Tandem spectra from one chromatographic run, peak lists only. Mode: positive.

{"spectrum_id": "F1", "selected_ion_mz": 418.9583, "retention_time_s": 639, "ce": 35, "mzs": [129.948, 147.128, 174.886, 320.303, 321.072, 334.773, 350.902, 372.750, 374.858, 400.879], "intensities": [173, 1000, 124, 55, 630, 42, 84, 170, 45, 50]}

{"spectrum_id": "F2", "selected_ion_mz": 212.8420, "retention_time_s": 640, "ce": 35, "mzs": [68.934, 88.043, 125.044, 133.036, 136.905, 167.176, 167.990, 184.131, 193.985, 196.990], "intensities": [439, 796, 292, 273, 183, 641, 329, 740, 1000, 613]}

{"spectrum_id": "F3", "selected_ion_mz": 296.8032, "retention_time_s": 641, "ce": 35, "mzs": [212.808], "intensities": [1000]}

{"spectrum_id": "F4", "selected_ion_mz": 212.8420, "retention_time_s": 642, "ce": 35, "mzs": [88.894, 109.012, 126.837, 138.126, 159.047, 166.054, 195.217, 196.046], "intensities": [135, 316, 453, 564, 531, 917, 1000, 185]}

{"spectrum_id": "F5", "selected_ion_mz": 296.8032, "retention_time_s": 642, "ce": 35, "mzs": [212.817], "intensities": [1000]}

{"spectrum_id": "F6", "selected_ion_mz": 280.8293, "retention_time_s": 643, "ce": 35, "mzs": [212.814], "intensities": [1000]}

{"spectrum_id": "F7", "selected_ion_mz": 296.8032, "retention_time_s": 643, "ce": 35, "mzs": [212.798], "intensities": [1000]}

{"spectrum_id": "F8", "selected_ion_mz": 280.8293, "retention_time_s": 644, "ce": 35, "mzs": [212.809], "intensities": [1000]}

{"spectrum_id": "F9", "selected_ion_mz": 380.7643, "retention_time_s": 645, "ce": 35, "mzs": [212.916, 296.807], "intensities": [91, 1000]}

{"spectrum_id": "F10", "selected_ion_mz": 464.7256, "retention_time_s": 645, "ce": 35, "mzs": [380.794], "intensities": [1000]}

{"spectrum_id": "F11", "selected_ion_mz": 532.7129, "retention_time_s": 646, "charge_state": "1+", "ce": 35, "mzs": [364.843, 380.857, 448.725, 464.814], "intensities": [91, 198, 1000, 52]}

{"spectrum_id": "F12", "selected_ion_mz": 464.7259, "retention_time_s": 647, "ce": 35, "mzs": [380.771], "intensities": [1000]}

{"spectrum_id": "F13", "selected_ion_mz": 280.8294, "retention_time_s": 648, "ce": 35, "mzs": [212.823], "intensities": [1000]}

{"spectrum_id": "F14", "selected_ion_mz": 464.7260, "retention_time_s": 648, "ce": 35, "mzs": [380.723], "intensities": [1000]}

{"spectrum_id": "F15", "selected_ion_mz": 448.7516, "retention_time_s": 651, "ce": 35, "mzs": [364.788, 380.779], "intensities": [1000, 141]}

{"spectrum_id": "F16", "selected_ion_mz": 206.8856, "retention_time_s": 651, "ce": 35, "mzs": [119.063, 130.910, 147.193, 147.903, 163.130, 178.228, 191.062], "intensities": [842, 1000, 246, 754, 658, 445, 715]}

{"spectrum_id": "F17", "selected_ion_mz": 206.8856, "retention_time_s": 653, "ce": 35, "mzs": [133.131, 149.095, 170.059, 176.109, 178.071, 178.819, 188.053, 189.038], "intensities": [574, 837, 538, 1000, 454, 491, 346, 344]}

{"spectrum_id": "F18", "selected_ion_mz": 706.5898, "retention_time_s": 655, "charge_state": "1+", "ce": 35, "mzs": [512.787, 528.799, 530.872, 532.808, 538.772, 546.752, 548.657, 622.667, 638.860, 664.035, 664.806], "intensities": [93, 88, 291, 205, 101, 80, 112, 1000, 77, 157, 70]}

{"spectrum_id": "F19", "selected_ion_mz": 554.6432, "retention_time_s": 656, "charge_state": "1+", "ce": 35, "mzs": [231.975, 370.925, 384.890, 386.850, 418.166, 418.996, 433.276, 434.787, 468.789, 471.267, 485.880, 486.906, 512.197, 512.810, 536.136], "intensities": [73, 839, 57, 816, 256, 170, 41, 64, 160, 264, 71, 96, 515, 1000, 365]}

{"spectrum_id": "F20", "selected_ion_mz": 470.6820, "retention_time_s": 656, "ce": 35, "mzs": [386.767], "intensities": [1000]}

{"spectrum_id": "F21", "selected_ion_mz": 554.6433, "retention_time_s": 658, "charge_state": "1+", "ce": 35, "mzs": [470.700], "intensities": [1000]}

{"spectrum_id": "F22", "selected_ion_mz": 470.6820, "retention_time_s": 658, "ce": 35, "mzs": [386.793], "intensities": [1000]}

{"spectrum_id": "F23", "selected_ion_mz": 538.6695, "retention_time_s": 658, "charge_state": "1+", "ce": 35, "mzs": [454.748, 470.808], "intensities": [1000, 68]}

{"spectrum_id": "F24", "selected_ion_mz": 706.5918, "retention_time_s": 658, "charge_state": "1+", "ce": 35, "mzs": [212.845, 214.884, 370.989, 512.863, 528.762, 530.755, 531.827, 532.795, 539.009, 546.830, 548.784, 568.834, 584.641, 621.727, 622.753, 664.591], "intensities": [109, 60, 161, 335, 84, 541, 173, 1000, 55, 103, 331, 85, 46, 127, 569, 96]}

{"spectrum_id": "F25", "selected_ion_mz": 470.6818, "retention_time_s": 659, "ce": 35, "mzs": [386.807], "intensities": [1000]}

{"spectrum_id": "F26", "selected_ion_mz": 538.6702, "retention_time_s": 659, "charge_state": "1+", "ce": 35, "mzs": [454.713, 470.744], "intensities": [1000, 68]}

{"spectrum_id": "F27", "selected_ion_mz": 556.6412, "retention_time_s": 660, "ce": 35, "mzs": [470.704, 472.659], "intensities": [124, 1000]}

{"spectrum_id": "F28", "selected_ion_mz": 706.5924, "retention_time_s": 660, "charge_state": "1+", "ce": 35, "mzs": [512.790, 530.876, 532.803, 538.794, 546.864, 548.910, 622.002, 622.735, 663.969, 664.787], "intensities": [60, 131, 271, 69, 45, 111, 135, 1000, 98, 89]}

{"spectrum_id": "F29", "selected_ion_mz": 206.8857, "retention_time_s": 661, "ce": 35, "mzs": [122.838], "intensities": [1000]}

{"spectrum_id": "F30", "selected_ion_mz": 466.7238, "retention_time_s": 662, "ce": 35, "mzs": [380.813, 382.697], "intensities": [196, 1000]}

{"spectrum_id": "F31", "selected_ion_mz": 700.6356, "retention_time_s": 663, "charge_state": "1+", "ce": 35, "mzs": [464.669, 532.649, 548.705, 615.974, 616.690, 632.779], "intensities": [42, 169, 52, 205, 1000, 45]}

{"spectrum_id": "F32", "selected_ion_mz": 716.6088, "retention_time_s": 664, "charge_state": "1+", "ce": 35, "mzs": [380.881, 545.677, 548.524, 596.835, 631.869, 632.700], "intensities": [53, 45, 194, 75, 149, 1000]}

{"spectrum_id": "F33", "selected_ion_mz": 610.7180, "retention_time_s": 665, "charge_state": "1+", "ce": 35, "mzs": [430.862, 436.076, 436.875, 442.435, 443.135, 458.493, 524.101, 526.014, 526.806, 542.857, 563.784], "intensities": [45, 58, 44, 82, 55, 86, 42, 836, 1000, 58, 67]}

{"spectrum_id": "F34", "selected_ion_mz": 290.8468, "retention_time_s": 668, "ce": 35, "mzs": [206.779], "intensities": [1000]}

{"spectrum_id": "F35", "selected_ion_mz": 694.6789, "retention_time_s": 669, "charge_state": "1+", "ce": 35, "mzs": [440.989, 442.391, 458.726, 468.759, 526.770, 538.849, 542.726, 573.159, 575.025, 581.187, 605.017, 607.810, 610.398, 635.114, 677.141], "intensities": [105, 145, 59, 68, 1000, 40, 836, 76, 64, 83, 119, 382, 923, 48, 158]}

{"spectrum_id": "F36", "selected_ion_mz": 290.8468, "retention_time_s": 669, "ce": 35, "mzs": [206.846], "intensities": [1000]}

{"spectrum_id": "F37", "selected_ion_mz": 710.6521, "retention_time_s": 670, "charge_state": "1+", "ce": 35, "mzs": [458.553, 461.151, 542.665, 544.765, 548.649, 590.899, 604.541, 623.846, 626.058, 626.981, 650.176, 650.891, 664.379], "intensities": [158, 50, 1000, 86, 44, 43, 175, 47, 551, 223, 48, 55, 54]}

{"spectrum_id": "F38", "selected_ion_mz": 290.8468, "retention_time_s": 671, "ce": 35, "mzs": [206.846], "intensities": [1000]}

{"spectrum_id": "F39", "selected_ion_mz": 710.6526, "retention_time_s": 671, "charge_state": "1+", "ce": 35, "mzs": [206.774, 290.771, 542.004, 542.642, 574.632, 604.690, 623.922, 625.939, 626.804, 646.515, 650.683], "intensities": [45, 148, 85, 1000, 90, 166, 67, 303, 286, 69, 113]}

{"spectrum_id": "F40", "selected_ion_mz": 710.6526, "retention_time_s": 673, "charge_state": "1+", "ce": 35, "mzs": [458.534, 542.115, 542.729, 604.490, 624.438, 626.028, 626.773, 650.721, 664.082], "intensities": [195, 184, 1000, 105, 86, 306, 518, 56, 57]}

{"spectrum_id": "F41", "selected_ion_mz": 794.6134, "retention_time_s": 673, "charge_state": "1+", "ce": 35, "mzs": [290.915, 512.920, 542.574, 626.387, 674.864, 709.616, 710.425, 711.141, 748.477], "intensities": [56, 52, 1000, 519, 66, 65, 631, 60, 186]}

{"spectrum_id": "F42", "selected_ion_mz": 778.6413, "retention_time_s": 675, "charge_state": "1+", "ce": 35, "mzs": [442.776, 526.621, 542.615, 564.949, 594.657, 609.916, 610.630, 622.810, 626.467, 692.627, 694.005, 694.706, 721.499, 732.521, 736.808, 760.777], "intensities": [53, 324, 323, 96, 68, 43, 457, 49, 138, 117, 483, 1000, 46, 346, 42, 94]}

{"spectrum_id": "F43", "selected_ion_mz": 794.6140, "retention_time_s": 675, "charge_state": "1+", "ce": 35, "mzs": [458.943, 542.421, 543.088, 611.020, 626.606, 668.393, 708.767, 710.000, 710.675, 722.671, 738.289, 747.717, 748.509, 751.868, 752.627, 771.342, 776.729], "intensities": [55, 401, 78, 44, 318, 49, 93, 464, 1000, 40, 47, 81, 355, 44, 94, 144, 74]}

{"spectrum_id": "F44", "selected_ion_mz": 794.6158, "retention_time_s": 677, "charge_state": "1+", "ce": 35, "mzs": [458.970, 542.667, 624.755, 626.230, 626.874, 640.951, 664.798, 707.641, 708.588, 710.593, 727.656, 748.666, 752.131, 752.809, 775.567, 776.446], "intensities": [48, 205, 148, 142, 145, 47, 85, 46, 92, 1000, 52, 450, 107, 147, 54, 114]}

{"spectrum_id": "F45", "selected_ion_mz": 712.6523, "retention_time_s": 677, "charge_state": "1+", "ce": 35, "mzs": [542.595, 543.904, 544.743, 594.733, 628.612, 666.726, 670.666, 689.261], "intensities": [83, 46, 316, 45, 1000, 221, 93, 71]}

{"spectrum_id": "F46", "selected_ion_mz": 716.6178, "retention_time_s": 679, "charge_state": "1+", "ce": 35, "mzs": [630.759, 632.621, 669.501, 670.637, 674.548, 692.828, 697.984, 698.698], "intensities": [64, 560, 43, 1000, 82, 73, 79, 261]}

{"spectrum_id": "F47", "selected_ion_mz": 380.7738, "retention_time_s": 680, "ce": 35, "mzs": [212.911, 296.752, 334.808], "intensities": [143, 1000, 392]}

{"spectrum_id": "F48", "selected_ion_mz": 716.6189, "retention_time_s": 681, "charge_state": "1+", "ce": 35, "mzs": [631.919, 632.581, 670.491, 693.605, 698.701], "intensities": [66, 389, 1000, 82, 160]}

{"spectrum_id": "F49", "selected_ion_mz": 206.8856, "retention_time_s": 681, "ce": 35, "mzs": [122.847], "intensities": [1000]}

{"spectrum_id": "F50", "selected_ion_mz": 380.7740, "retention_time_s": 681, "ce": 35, "mzs": [212.957, 296.780, 334.797], "intensities": [152, 1000, 364]}

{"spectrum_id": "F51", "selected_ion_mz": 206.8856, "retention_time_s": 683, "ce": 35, "mzs": [122.832], "intensities": [1000]}

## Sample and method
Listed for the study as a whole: Petroselinum crispum, blank sample
Instrument: LTQ-FT (Thermo Fisher Scientific)
Sample: cultivar: Paramount; treatment: cultivation shelf grown; organism: Petroselinum crispum
Data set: LC-MS analysis of parsley
Repository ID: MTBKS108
